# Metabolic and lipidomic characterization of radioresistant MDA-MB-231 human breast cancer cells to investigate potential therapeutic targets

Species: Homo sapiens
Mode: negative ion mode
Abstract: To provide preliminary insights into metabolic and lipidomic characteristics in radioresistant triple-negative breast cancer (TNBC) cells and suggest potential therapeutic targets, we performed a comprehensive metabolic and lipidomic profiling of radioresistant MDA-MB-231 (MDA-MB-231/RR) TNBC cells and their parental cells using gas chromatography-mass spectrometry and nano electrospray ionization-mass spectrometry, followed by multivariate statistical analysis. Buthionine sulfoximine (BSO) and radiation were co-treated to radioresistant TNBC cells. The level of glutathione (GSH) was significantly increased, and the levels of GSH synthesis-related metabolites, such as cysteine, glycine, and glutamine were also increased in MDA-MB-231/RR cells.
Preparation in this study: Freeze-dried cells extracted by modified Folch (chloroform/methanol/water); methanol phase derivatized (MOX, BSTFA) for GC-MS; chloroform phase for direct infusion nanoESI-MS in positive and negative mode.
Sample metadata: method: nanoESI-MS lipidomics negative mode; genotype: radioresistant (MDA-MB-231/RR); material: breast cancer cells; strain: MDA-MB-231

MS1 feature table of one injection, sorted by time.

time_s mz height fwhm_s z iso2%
102 784.9 4.2e3 2 - -
102 507.1 3.5e3 9 - -
102 569.3 2.8e3 2 - -
103 595.0 4.7e3 1 - -
103 1067.3 3.3e3 2 - -
103 533.1 3.2e3 6 - -
103 611.3 6.2e3 4 - -
103 610.5 6.7e3 6 - -
103 551.9 3.0e3 3 - -
103 540.1 2.9e3 11 - -
103 534.5 5.9e3 1 - -
103 552.3 3.6e3 7 - -
103 588.1 5.3e3 9 - -
103 538.1 6.5e3 7 - -
103 539.2 6.0e3 1 1 -
103 560.2 4.1e3 1 - -
103 1042.9 3.7e3 1 - -
103 576.4 2.9e3 3 - -
104 790.4 4.7e3 8 - -
104 834.3 3.3e3 3 - -
104 558.7 6.6e3 3 - -
104 632.9 5.0e3 14 1 -
104 630.7 4.5e3 8 - -
104 615.6 4.3e3 6 - -
104 819.5 4.1e3 5 1 -
104 591.9 4.0e3 2 - -
104 864.6 2.9e3 7 - -
104 1015.0 2.8e3 1 - -
104 773.8 2.7e3 3 - -
104 807.0 5.8e3 3 - -
104 556.9 5.1e3 8 - -
104 538.6 4.3e3 4 - -
104 783.7 3.9e3 3 - -
104 599.6 3.2e3 3 - -
104 636.2 3.0e3 13 - -
104 883.6 2.8e3 3 - -
104 804.2 2.8e3 4 - -
104 616.0 7.0e3 9 - -
104 595.0 6.4e3 1 - -
104 568.1 5.6e3 10 - -
104 776.6 4.0e3 4 - -
104 605.1 3.6e3 17 - -
104 614.5 3.6e3 2 - -
104 552.1 3.5e3 4 - -
104 762.4 3.4e3 4 - -
104 1067.7 3.3e3 2 - -
104 614.8 3.2e3 3 - -
104 911.6 2.7e3 4 - -
104 609.9 5.8e3 3 - -
104 718.6 5.8e3 3 - -
104 578.1 5.7e3 8 - -
104 885.2 4.3e3 1 - -
104 1040.6 4.1e3 4 - -
104 551.2 3.8e3 6 - -
104 1041.2 3.6e3 7 - -
104 865.6 2.7e3 3 1 -
104 637.9 2.7e3 6 - -
104 538.3 5.7e3 9 - -
104 558.1 4.2e3 7 - -
104 716.6 3.0e3 7 - -
104 589.6 3.0e3 2 - -
104 812.4 2.9e3 5 - -
104 789.3 6.4e3 11 - -
104 596.3 5.9e3 7 1 -
104 758.4 4.4e3 2 - -
104 749.6 3.3e3 1 - -
104 836.3 2.8e3 4 1 -
104 1014.4 2.8e3 5 - -
104 761.5 5.9e3 3 - -
104 616.5 5.5e3 2 - -
104 1065.6 4.1e3 4 - -
104 1062.2 3.9e3 5 1 -
104 598.1 3.7e3 3 - -
104 745.6 3.5e3 2 - -
104 722.5 3.5e3 6 - -
104 600.0 3.5e3 6 - -
104 759.1 3.4e3 1 - -
104 820.4 3.1e3 7 1 -
104 569.1 3.1e3 11 1 -
105 561.9 6.3e3 4 - -
105 808.4 5.3e3 3 - -
105 509.0 5.2e3 9 - -
105 597.2 4.2e3 13 - -
105 550.1 3.9e3 7 - -
105 597.9 2.7e3 4 - -
105 748.6 6.1e3 4 - -
105 578.2 6.0e3 5 1 -
105 595.2 5.3e3 8 - -
105 863.6 5.0e3 7 - -
105 750.7 4.8e3 2 - -
105 613.7 4.5e3 11 - -
105 593.6 4.4e3 1 - -
105 580.2 4.2e3 9 - -
105 560.6 4.1e3 2 - -
105 883.5 3.3e3 8 - -
105 507.3 3.2e3 4 - -
105 862.6 2.8e3 7 - -
105 567.1 5.9e3 9 - -
105 818.5 5.1e3 4 - -
105 761.7 4.9e3 2 - -
105 557.0 4.8e3 11 - -
105 607.5 4.7e3 3 - -
105 834.4 4.5e3 6 - -
105 805.1 3.2e3 3 - -
105 778.6 3.2e3 4 - -
105 577.6 3.0e3 2 - -
105 508.3 2.8e3 4 - -
105 804.7 2.7e3 1 - -
105 1062.0 3.6e3 1 1 -
105 745.6 2.9e3 3 - -
105 612.3 6.1e3 18 - -
105 719.6 4.2e3 3 - -
105 810.4 3.8e3 7 - -
105 1040.3 3.1e3 6 - -
105 635.2 2.9e3 3 - -
105 886.7 6.2e3 4 - -
105 757.9 4.8e3 3 - -
105 818.6 4.8e3 1 - -
105 590.2 4.6e3 9 - -
105 835.5 4.5e3 4 - -
105 1065.8 4.0e3 5 - -
105 626.2 3.4e3 6 - -
105 721.6 3.2e3 5 - -
105 771.6 2.9e3 2 - -
105 1067.4 4.2e3 8 - -
105 618.0 4.1e3 6 - -
105 766.6 3.7e3 7 - -
105 640.0 3.6e3 6 - -
105 1063.5 3.4e3 4 - -
105 792.5 3.1e3 6 - -
105 1038.5 3.1e3 6 - -
105 1086.8 2.8e3 5 - -
105 1037.8 2.7e3 2 - -
106 582.4 6.3e3 6 - -
106 836.5 4.1e3 5 - -
106 832.5 3.5e3 6 - -
106 1065.3 3.4e3 3 - -
106 1014.6 3.3e3 7 - -
106 578.6 3.2e3 2 - -
106 838.4 2.7e3 4 - -
106 1085.2 2.7e3 3 1 -
106 612.5 6.6e3 15 - -
106 1012.4 3.1e3 7 1 -
106 630.2 4.3e3 9 - -
106 591.8 4.1e3 1 - -
106 615.1 3.5e3 5 - -
106 1067.0 3.5e3 4 - -
106 630.9 3.0e3 1 - -
106 831.1 2.8e3 4 - -
106 744.6 2.8e3 3 - -
106 809.0 5.8e3 3 - -
106 784.2 5.6e3 6 - -
106 592.2 5.2e3 7 - -
106 567.7 3.5e3 2 - -
106 642.1 3.3e3 11 - -
106 1060.8 3.1e3 6 - -
106 1088.9 3.1e3 9 - -
106 804.4 3.0e3 8 - -
106 1085.6 3.0e3 3 1 -
106 722.9 2.8e3 2 - -
106 745.7 2.7e3 1 - -
106 773.9 2.6e3 1 - -
106 606.9 6.9e3 8 - -
106 558.5 6.3e3 9 - -
106 718.6 5.2e3 3 - -
106 750.4 4.3e3 2 - -
106 576.4 3.3e3 1 - -
106 1069.8 2.9e3 6 - -
106 576.8 2.6e3 6 - -
106 766.6 4.1e3 3 - -
106 775.8 3.4e3 1 - -
106 909.5 2.7e3 1 - -
106 560.0 5.0e3 12 - -
106 606.1 4.8e3 2 - -
106 566.8 4.7e3 2 - -
106 630.9 4.4e3 4 - -
106 551.1 3.9e3 9 - -
106 1087.5 3.7e3 4 1 -
106 835.8 3.4e3 1 1 -
106 888.7 3.2e3 6 1 -
106 510.7 2.9e3 4 - -
106 559.1 7.0e3 9 - -
106 834.4 5.1e3 9 - -
106 835.7 4.4e3 4 - -
106 775.6 4.3e3 5 - -
106 533.9 3.5e3 3 - -
106 617.8 3.2e3 2 - -
106 1042.3 2.8e3 12 - -
106 626.5 2.7e3 1 - -
106 1036.6 2.6e3 6 - -
107 886.6 5.9e3 6 - -
107 593.3 3.6e3 10 - -
107 617.1 5.0e3 7 - -
107 831.4 4.0e3 11 - -
107 538.7 4.0e3 3 - -
107 746.5 3.0e3 3 - -
107 790.8 2.9e3 1 - -
107 599.2 2.7e3 5 - -
107 819.5 4.4e3 3 - -
107 595.4 4.3e3 1 - -
107 592.1 4.3e3 1 - -
107 579.1 3.6e3 11 - -
107 550.5 3.2e3 2 - -
107 864.6 3.0e3 8 - -
107 599.0 2.8e3 9 - -
107 606.3 5.1e3 3 - -
107 749.5 3.8e3 4 - -
107 1037.3 3.6e3 4 - -
107 597.2 3.4e3 11 - -
107 1089.0 2.7e3 5 - -
107 577.9 5.6e3 6 - -
107 718.6 5.1e3 2 - -
107 509.1 4.7e3 10 - -
107 774.5 4.7e3 3 - -
107 722.6 4.3e3 4 - -
107 567.5 3.7e3 2 - -
107 838.5 3.3e3 4 - -
107 773.7 3.2e3 3 - -
107 607.6 3.9e3 2 - -
107 836.6 3.7e3 6 - -
107 634.1 3.1e3 6 - -
107 751.6 2.8e3 3 - -
107 1037.0 2.7e3 1 - -
107 608.5 6.8e3 2 - -
107 557.3 4.8e3 9 - -
107 614.2 4.8e3 11 - -
107 511.3 4.4e3 6 - -
107 593.4 4.2e3 7 - -
107 719.6 4.2e3 3 1 -
107 576.1 3.9e3 11 - -
107 719.7 3.9e3 4 - -
107 631.6 3.3e3 8 - -
107 805.2 3.2e3 5 - -
107 533.4 3.0e3 3 - -
108 557.1 6.8e3 4 1 -
108 616.7 4.6e3 5 - -
108 550.1 3.8e3 7 - -
108 758.1 6.5e3 7 - -
108 561.7 6.0e3 6 - -
108 861.6 4.1e3 5 - -
108 744.7 2.8e3 2 - -
108 790.5 5.0e3 5 - -
108 784.4 4.4e3 6 - -
108 783.8 4.2e3 3 - -
108 576.3 3.5e3 2 - -
108 633.6 3.1e3 6 - -
108 742.7 2.8e3 2 - -
108 588.0 6.9e3 8 - -
108 750.6 4.2e3 5 - -
108 551.9 3.8e3 8 - -
108 508.4 3.5e3 2 - -
108 721.6 3.2e3 7 - -
108 866.5 3.0e3 4 - -
108 550.3 2.8e3 1 - -
108 612.1 6.7e3 15 - -
108 566.4 5.9e3 1 - -
108 761.2 5.6e3 5 - -
108 613.4 4.8e3 2 - -
108 833.6 4.5e3 5 - -
108 631.8 3.9e3 13 - -
108 1064.6 3.6e3 10 - -
108 887.3 3.5e3 1 - -
108 598.1 3.4e3 4 - -
108 1039.7 3.3e3 8 - -
108 634.6 2.9e3 4 - -
108 1095.6 2.8e3 3 - -
108 578.2 5.3e3 3 - -
108 592.3 5.1e3 6 - -
108 819.3 3.0e3 2 - -
108 642.2 2.7e3 13 - -
108 606.5 5.8e3 2 - -
108 591.3 3.3e3 4 - -
108 626.2 3.3e3 9 - -
108 720.6 2.8e3 5 - -
108 835.4 5.2e3 2 - -
108 775.4 3.6e3 2 - -
108 1068.5 3.6e3 16 - -
108 588.6 3.0e3 2 - -
108 1014.7 2.8e3 3 - -
109 749.6 4.0e3 5 - -
109 551.2 3.9e3 5 - -
109 618.1 3.5e3 10 - -
109 1095.7 2.8e3 4 - -
109 1040.5 3.4e3 8 1 -
109 764.5 3.1e3 11 - -
109 745.6 2.7e3 3 - -
109 532.7 2.6e3 9 - -
109 596.3 6.7e3 6 - -
109 596.4 6.3e3 3 - -
109 718.6 6.1e3 1 - -
109 592.7 3.1e3 4 - -
109 1069.4 2.9e3 11 - -
109 744.6 2.8e3 3 - -
109 607.2 6.5e3 3 - -
109 595.4 4.9e3 2 - -
109 539.3 4.6e3 2 - -
109 722.6 3.5e3 8 - -
109 764.3 3.3e3 7 - -
109 1085.9 2.8e3 4 - -
109 693.5 2.7e3 2 - -
109 598.5 3.1e3 10 - -
109 862.6 3.0e3 8 - -
109 554.4 2.7e3 2 - -
109 818.7 5.1e3 3 - -
109 581.0 3.7e3 7 - -
109 749.6 3.7e3 7 - -
109 1038.5 3.4e3 5 - -
109 634.8 3.2e3 8 - -
109 600.6 2.7e3 10 - -
109 887.8 5.5e3 1 - -
109 775.6 3.6e3 4 - -
109 718.6 6.4e3 5 - -
109 659.6 3.1e3 3 - -
109 716.5 3.0e3 4 - -
110 819.5 4.1e3 3 - -
110 549.2 3.3e3 11 - -
110 1037.8 2.9e3 3 - -
110 618.1 2.8e3 5 - -
110 693.6 2.7e3 3 - -
110 863.7 5.7e3 8 1 -
110 790.0 3.5e3 2 - -
110 579.3 3.0e3 3 - -
110 746.6 2.8e3 4 - -
110 758.4 5.1e3 3 - -
110 831.7 4.3e3 8 - -
110 581.3 3.9e3 5 - -
110 1086.8 3.7e3 5 - -
110 1062.4 3.4e3 12 1 -
110 599.7 3.2e3 3 - -
110 832.3 2.7e3 1 - -
110 783.9 4.9e3 4 - -
110 837.7 3.8e3 3 - -
110 835.0 3.3e3 3 - -
110 1014.5 3.0e3 6 1 -
110 559.2 6.7e3 1 - -
110 560.4 4.5e3 3 - -
110 776.5 3.8e3 7 - -
110 889.6 2.7e3 6 - -
110 614.0 4.8e3 6 - -
110 615.4 4.3e3 1 - -
110 631.0 4.2e3 6 - -
110 588.9 3.8e3 8 - -
110 790.3 4.8e3 6 - -
110 552.1 3.7e3 4 - -
110 1068.1 3.5e3 9 - -
110 764.7 3.1e3 2 - -
110 983.5 2.8e3 1 - -
110 1087.2 2.7e3 10 - -
110 609.8 5.4e3 5 - -
110 533.9 3.4e3 7 - -
110 1039.9 3.1e3 4 - -
110 763.3 2.7e3 7 - -
111 582.2 5.5e3 3 - -
111 614.3 4.6e3 1 - -
111 578.8 3.3e3 4 - -
111 719.8 3.3e3 1 - -
111 617.1 5.0e3 8 - -
111 818.4 4.8e3 5 - -
111 580.0 4.3e3 7 - -
111 556.6 4.2e3 2 - -
111 1040.6 4.1e3 3 1 -
111 590.6 2.7e3 1 - -
111 583.6 5.0e3 2 - -
111 750.6 3.6e3 2 - -
111 838.4 3.1e3 6 - -
111 761.2 6.4e3 6 - -
111 540.1 4.0e3 9 - -
111 888.6 3.9e3 8 1 -
111 589.7 3.3e3 2 - -
111 624.5 2.8e3 11 - -
111 559.5 5.6e3 5 - -
111 861.7 3.2e3 6 - -
111 888.8 2.7e3 2 - -
111 718.7 5.6e3 2 - -
111 550.4 4.0e3 4 - -
111 748.3 3.9e3 1 - -
111 750.6 3.8e3 3 - -
111 1066.3 3.8e3 2 - -
111 832.4 3.5e3 7 - -
111 817.4 2.6e3 5 - -
111 559.0 7.0e3 4 - -
111 863.6 4.9e3 3 - -
111 551.1 3.4e3 5 - -
111 597.8 3.1e3 2 - -
111 1086.3 2.7e3 3 - -
111 628.3 2.7e3 7 - -
111 1070.4 2.7e3 8 - -
111 606.7 7.0e3 7 - -
111 608.0 6.4e3 3 - -
111 539.1 5.8e3 7 - -
111 576.0 4.9e3 8 - -
111 632.2 4.7e3 12 - -
111 557.9 4.0e3 6 - -
111 766.5 3.8e3 5 - -
111 635.8 3.0e3 8 - -
111 510.2 3.0e3 8 - -
111 744.6 2.9e3 6 - -
112 607.2 6.5e3 1 - -
112 568.0 5.6e3 3 1 -
112 791.4 2.9e3 4 - -
